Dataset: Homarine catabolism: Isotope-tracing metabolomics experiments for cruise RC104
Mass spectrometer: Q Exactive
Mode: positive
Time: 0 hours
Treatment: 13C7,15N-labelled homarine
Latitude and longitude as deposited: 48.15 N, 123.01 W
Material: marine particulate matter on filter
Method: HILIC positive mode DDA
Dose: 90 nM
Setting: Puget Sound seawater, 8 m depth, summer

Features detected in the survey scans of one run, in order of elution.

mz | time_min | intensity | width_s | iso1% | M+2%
129.139 | 4.48 | 8.8e3 | 116 | - | -
246.243 | 4.48 | 6.6e3 | 31 | - | -
234.133 | 4.50 | 6.7e3 | 68 | - | -
256.059 | 4.52 | 7.5e3 | 155 | - | -
144.138 | 4.55 | 5.0e4 | 21 | 10 | -
232.154 | 4.55 | 4.2e4 | 43 | 14 | -
117.102 | 4.55 | 1.9e4 | 24 | - | -
226.128 | 4.57 | 3.3e4 | 37 | - | -
141.088 | 4.60 | 3.9e4 | 25 | - | -
192.077 | 4.62 | 2.9e4 | 30 | - | -
176.035 | 4.62 | 9.1e3 | 31 | - | -
97.040 | 4.65 | 2.1e4 | 37 | - | -
83.066 | 4.65 | 9.6e3 | 53 | - | -
88.113 | 4.65 | 6.8e3 | 218 | - | -
254.161 | 4.67 | 3.8e4 | 29 | 17 | -
137.068 | 4.67 | 2.8e4 | 29 | - | -
163.096 | 4.67 | 7.0e3 | 34 | - | -
112.062 | 4.70 | 2.5e4 | 30 | - | -
210.106 | 4.70 | 6.9e3 | 27 | - | -
199.111 | 4.72 | 1.1e4 | 27 | - | -
188.066 | 4.75 | 8.0e3 | 28 | - | -
160.133 | 4.75 | 7.1e3 | 50 | - | -
146.081 | 4.77 | 9.4e3 | 94 | - | -
258.170 | 4.77 | 7.8e3 | 47 | - | -
188.958 | 4.77 | 7.4e3 | 53 | - | -
216.066 | 4.80 | 6.6e3 | 188 | - | -
493.327 | 4.82 | 9.4e3 | 243 | - | -
120.102 | 4.87 | 3.2e4 | 22 | - | -
88.022 | 4.87 | 6.6e3 | 79 | - | -
139.075 | 4.89 | 7.0e3 | 22 | - | -
242.222 | 4.92 | 1.8e4 | 130 | - | -
149.092 | 4.92 | 8.2e3 | 31 | - | -
400.887 | 4.92 | 7.9e3 | 138 | - | -
140.143 | 4.94 | 7.1e3 | 49 | - | -
269.101 | 4.97 | 1.1e4 | 26 | - | -
190.957 | 4.99 | 8.3e3 | 71 | - | -
148.096 | 4.99 | 6.9e3 | 19 | - | -
179.162 | 5.02 | 1.4e4 | 207 | - | -
162.907 | 5.02 | 1.1e4 | 45 | - | -
137.038 | 5.02 | 9.2e3 | 26 | - | -
213.094 | 5.02 | 7.4e3 | 33 | - | -
129.102 | 5.02 | 6.8e3 | 100 | - | -
260.160 | 5.04 | 1.0e4 | 89 | - | -
174.185 | 5.04 | 6.9e3 | 57 | - | -
367.331 | 5.07 | 8.7e3 | 117 | - | -
84.058 | 5.09 | 2.0e4 | 13 | - | -
128.107 | 5.09 | 1.3e4 | 54 | - | -
156.102 | 5.11 | 1.5e4 | 70 | - | -
680.479 | 5.11 | 8.5e3 | 264 | - | -
119.035 | 5.14 | 1.7e4 | 29 | - | -
384.402 | 5.16 | 1.4e4 | 263 | - | -
171.076 | 5.16 | 6.7e3 | 32 | - | -
243.137 | 5.19 | 7.8e3 | 23 | - | -
96.045 | 5.21 | 2.8e4 | 32 | - | -
183.084 | 5.21 | 1.1e4 | 29 | - | -
408.222 | 5.23 | 1.1e4 | 56 | - | -
300.998 | 5.23 | 1.1e4 | 36 | - | -
420.331 | 5.23 | 1.0e4 | 169 | - | -
349.144 | 5.23 | 9.8e3 | 28 | - | -
131.043 | 5.23 | 7.3e3 | 55 | - | -
167.107 | 5.23 | 6.8e3 | 76 | - | -
198.079 | 5.26 | 4.1e4 | 25 | - | -
170.048 | 5.26 | 7.1e3 | 39 | - | -
277.922 | 5.29 | 1.8e4 | 54 | - | -
380.191 | 5.29 | 1.2e4 | 34 | - | -
115.050 | 5.31 | 1.5e4 | 31 | - | -
168.025 | 5.31 | 1.4e4 | 50 | - | -
148.097 | 5.31 | 1.3e4 | 23 | - | -
192.175 | 5.31 | 1.2e4 | 254 | - | -
104.107 | 5.31 | 1.1e4 | 33 | - | -
225.029 | 5.31 | 8.7e3 | 45 | - | -
67.030 | 5.31 | 7.0e3 | 34 | - | -
209.052 | 5.33 | 2.3e4 | 61 | - | -
116.107 | 5.33 | 1.6e4 | 37 | - | -
129.066 | 5.33 | 1.4e4 | 34 | - | -
157.170 | 5.33 | 1.1e4 | 130 | - | -
209.103 | 5.33 | 1.0e4 | 22 | - | -
362.899 | 5.33 | 7.5e3 | 44 | - | -
385.361 | 5.33 | 6.6e3 | 101 | - | -
334.310 | 5.35 | 6.7e3 | 107 | - | -
302.305 | 5.35 | 6.5e3 | 14 | - | -
216.020 | 5.43 | 6.8e3 | 42 | - | -
272.258 | 5.45 | 7.3e3 | 188 | - | -
184.043 | 5.48 | 7.3e3 | 26 | - | -
304.223 | 5.53 | 1.7e4 | 34 | - | -
404.032 | 5.53 | 1.2e4 | 70 | - | -
293.895 | 5.53 | 1.1e4 | 61 | - | -
143.081 | 5.53 | 1.1e4 | 72 | - | -
242.158 | 5.53 | 9.4e3 | 193 | - | -
147.113 | 5.53 | 7.2e3 | 21 | - | -
192.944 | 5.55 | 2.9e4 | 65 | - | -
258.279 | 5.55 | 7.7e3 | 89 | - | -
475.297 | 5.58 | 8.7e3 | 127 | - | -
317.218 | 5.58 | 7.1e3 | 39 | - | -
213.094 | 5.58 | 6.8e3 | 25 | - | -
230.059 | 5.60 | 8.2e3 | 39 | - | -
306.181 | 5.60 | 6.8e3 | 155 | - | -
319.054 | 5.63 | 2.4e4 | 90 | - | -
84.058 | 5.65 | 2.5e4 | 55 | - | -
262.165 | 5.68 | 8.0e3 | 63 | - | -
179.035 | 5.70 | 6.6e3 | 28 | - | -
520.355 | 5.75 | 1.2e4 | 191 | - | -
117.066 | 5.77 | 1.3e4 | 68 | - | -
123.941 | 5.80 | 2.6e4 | 67 | - | -
246.145 | 5.80 | 1.2e4 | 45 | - | -
192.009 | 5.80 | 9.7e3 | 23 | - | -
229.191 | 5.80 | 7.2e3 | 20 | - | -
171.080 | 5.82 | 1.4e4 | 23 | - | -
296.045 | 5.82 | 7.7e3 | 91 | - | -
149.117 | 5.82 | 7.3e3 | 25 | - | -
137.107 | 5.85 | 1.4e4 | 276 | - | -
208.918 | 5.87 | 1.2e4 | 58 | - | -
213.160 | 5.87 | 6.6e3 | 58 | - | -
294.206 | 5.89 | 8.6e3 | 26 | - | -
183.160 | 5.89 | 7.8e3 | 99 | - | -
399.358 | 5.89 | 7.3e3 | 69 | - | -
105.066 | 5.89 | 7.1e3 | 33 | - | -
212.149 | 5.89 | 6.9e3 | 16 | - | -
176.035 | 5.92 | 3.1e4 | 27 | - | -
148.993 | 5.92 | 2.4e4 | 75 | - | -
196.083 | 5.92 | 1.4e4 | 29 | - | -
235.080 | 5.92 | 1.2e4 | 121 | - | -
108.068 | 5.92 | 8.6e3 | 287 | - | -
199.169 | 5.92 | 8.0e3 | 100 | - | -
179.064 | 5.94 | 9.4e3 | 90 | - | -
113.071 | 5.94 | 8.0e3 | 34 | - | -
399.394 | 5.94 | 7.0e3 | 66 | - | -
211.169 | 5.94 | 6.5e3 | 50 | - | -
112.062 | 5.97 | 2.0e4 | 14 | - | -
181.163 | 5.97 | 8.6e3 | 70 | - | -
203.091 | 5.99 | 9.3e3 | 33 | - | -
330.263 | 5.99 | 8.5e3 | 71 | - | -
77.039 | 5.99 | 7.0e3 | 40 | - | -
181.170 | 5.99 | 6.7e3 | 119 | - | -
172.169 | 6.01 | 1.7e4 | 26 | - | -
138.084 | 6.01 | 1.4e4 | 16 | - | -
436.342 | 6.01 | 1.2e4 | 193 | - | -
123.055 | 6.01 | 8.1e3 | 14 | - | -
138.033 | 6.01 | 8.0e3 | 27 | - | -
371.363 | 6.01 | 7.5e3 | 62 | - | -
240.170 | 6.01 | 7.2e3 | 275 | - | -
138.140 | 6.04 | 1.4e4 | 17 | - | -
124.095 | 6.04 | 9.6e3 | 210 | - | -
150.027 | 6.04 | 8.8e3 | 121 | - | -
138.080 | 6.04 | 6.5e3 | 7 | - | -
138.085 | 6.06 | 2.2e4 | 11 | - | -
215.089 | 6.06 | 1.6e4 | 51 | - | -
245.095 | 6.06 | 1.0e4 | 30 | - | -
93.034 | 6.06 | 9.0e3 | 119 | - | -
284.294 | 6.06 | 7.2e3 | 122 | - | -
143.065 | 6.09 | 3.6e4 | 20 | - | -
138.024 | 6.09 | 2.4e4 | 9 | - | -
101.083 | 6.09 | 1.9e4 | 27 | - | -
160.037 | 6.09 | 1.5e4 | 18 | - | -
144.102 | 6.09 | 1.1e4 | 21 | - | -
147.121 | 6.09 | 1.0e4 | 33 | - | -
227.139 | 6.09 | 1.0e4 | 70 | - | -
257.222 | 6.09 | 9.5e3 | 93 | - | -
82.049 | 6.09 | 9.2e3 | 14 | - | -
312.229 | 6.09 | 8.2e3 | 103 | - | -
138.077 | 6.09 | 8.1e3 | 23 | - | -
138.205 | 6.09 | 7.6e3 | 23 | - | -
247.884 | 6.09 | 7.3e3 | 116 | - | -
119.060 | 6.11 | 4.2e4 | 24 | - | -
137.636 | 6.11 | 3.7e4 | 13 | 28 | -
340.267 | 6.11 | 2.8e4 | 313 | - | -
133.063 | 6.11 | 2.3e4 | 224 | - | -
428.275 | 6.11 | 1.2e4 | 58 | - | -
79.042 | 6.11 | 1.0e4 | 33 | - | -
304.284 | 6.11 | 8.2e3 | 52 | - | -
708.511 | 6.11 | 8.2e3 | 49 | - | -
264.159 | 6.11 | 7.0e3 | 23 | - | -
142.004 | 6.11 | 6.9e3 | 61 | - | -
138.475 | 6.13 | 3.5e4 | 6 | - | -
177.055 | 6.13 | 1.5e4 | 301 | - | -
143.072 | 6.13 | 1.2e4 | 21 | - | -
110.060 | 6.13 | 1.1e4 | 36 | - | -
139.072 | 6.13 | 1.1e4 | 33 | - | -
93.022 | 6.13 | 1.1e4 | 27 | - | -
167.091 | 6.13 | 7.6e3 | 34 | - | -
427.389 | 6.13 | 7.5e3 | 17 | - | -
175.108 | 6.13 | 6.9e3 | 50 | - | -
268.154 | 6.13 | 6.5e3 | 24 | - | -
176.128 | 6.16 | 1.9e4 | 29 | - | -
91.042 | 6.16 | 1.5e4 | 61 | - | -
147.959 | 6.16 | 1.1e4 | 88 | - | -
148.080 | 6.16 | 9.4e3 | 29 | - | -
78.034 | 6.16 | 9.0e3 | 27 | - | -
278.202 | 6.16 | 8.3e3 | 113 | - | -
132.065 | 6.16 | 8.1e3 | 28 | - | -
93.058 | 6.18 | 1.8e4 | 23 | - | -
371.326 | 6.18 | 1.5e4 | 141 | - | -
184.094 | 6.18 | 1.5e4 | 21 | - | -
536.165 | 6.18 | 1.2e4 | 224 | - | -
344.299 | 6.18 | 9.5e3 | 53 | - | -
219.080 | 6.18 | 9.2e3 | 27 | - | -
184.118 | 6.18 | 8.9e3 | 26 | - | -
316.284 | 6.18 | 8.3e3 | 78 | - | -
212.074 | 6.18 | 8.3e3 | 306 | - | -
354.336 | 6.18 | 7.7e3 | 40 | - | -
